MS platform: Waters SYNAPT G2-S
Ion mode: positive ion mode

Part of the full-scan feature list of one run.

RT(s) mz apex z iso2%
587 483.339 3.3e2 - -
587 486.244 2.8e2 - -
587 470.281 2.7e2 - -
587 76.039 2.7e2 - -
587 229.153 2.6e2 - -
587 175.111 2.6e2 - -
587 175.147 2.6e2 - -
587 117.069 2.5e2 - -
587 221.129 2.4e2 - -
587 991.547 2.3e2 - -
589 229.157 4.8e2 - -
589 232.121 4.6e2 - -
589 168.088 4.3e2 - -
589 187.146 4.2e2 - -
589 512.241 3.9e2 - -
589 237.164 3.8e2 - -
589 456.245 3.6e2 - -
589 215.178 2.1e2 - -
591 577.183 3.1e2 - -
591 524.223 2.6e2 - -
591 506.261 4.0e2 - -
591 555.197 3.5e2 - -
591 562.211 2.4e2 - -
591 354.275 2.2e2 - -
591 510.281 2.1e2 - -
592 217.105 2.4e2 - -
592 141.981 2.2e2 - -
593 522.232 2.4e2 - -
594 338.255 2.8e2 - -
594 170.095 2.2e2 - -
594 98.961 4.1e2 - -
595 98.960 3.0e2 - -
595 279.090 3.3e2 1 -
595 466.312 5.0e2 - -
596 115.956 3.3e2 - -
596 72.937 2.7e2 - -
596 135.925 2.1e2 - -
598 214.918 2.2e2 - -
598 172.975 2.4e2 - -
599 125.987 2.6e2 - -
599 171.147 2.8e2 - -
600 131.929 3.5e2 - -
600 125.985 3.0e2 - -
600 115.956 2.9e2 - -
600 141.958 2.2e2 - -
601 179.062 2.7e2 - -
601 102.012 2.1e2 - -
601 72.937 2.1e2 - -
602 133.929 2.6e2 - -
602 115.956 3.1e2 - -
603 279.090 3.8e2 - -
603 214.915 2.2e2 - -
604 172.975 2.4e2 - -
604 413.284 2.7e2 - -
604 466.311 2.4e2 - -
605 97.968 4.3e2 - -
605 102.013 2.1e2 - -
606 142.965 2.6e2 - -
606 100.956 2.9e2 - -
606 171.147 2.5e2 - -
607 133.927 2.7e2 - -
607 141.957 2.6e2 - -
607 131.929 3.7e2 - -
607 125.984 2.6e2 - -
607 194.116 2.5e2 - -
609 126.970 3.3e2 - -
609 412.284 2.7e2 - -
609 116.976 2.1e2 - -
610 105.034 2.3e2 - -
612 98.961 3.8e2 - -
612 279.090 3.3e2 - -
612 133.929 2.6e2 - -
613 171.149 3.1e2 - -
613 117.954 2.3e2 - -
613 126.970 3.3e2 - -
614 135.925 2.1e2 - -
614 142.966 2.5e2 - -
614 413.287 2.5e2 - -
614 104.008 3.6e2 - -
614 448.299 2.2e2 - -
615 126.971 2.5e2 - -
615 353.244 4.6e2 - -
615 353.238 4.1e2 - -
615 235.166 2.6e2 - -
616 371.252 2.2e2 - -
616 115.957 2.9e2 - -
617 98.960 3.5e2 - -
617 170.094 2.3e2 - -
617 214.917 2.8e2 - -
618 126.969 2.2e2 - -
619 414.295 2.2e2 - -
619 126.971 3.0e2 - -
619 72.937 2.9e2 - -
619 115.956 2.3e2 - -
620 136.060 2.2e2 - -
621 430.286 3.1e2 - -
622 142.965 2.7e2 - -
623 353.244 2.4e2 - -
623 371.252 2.3e2 - -
625 102.012 2.1e2 - -
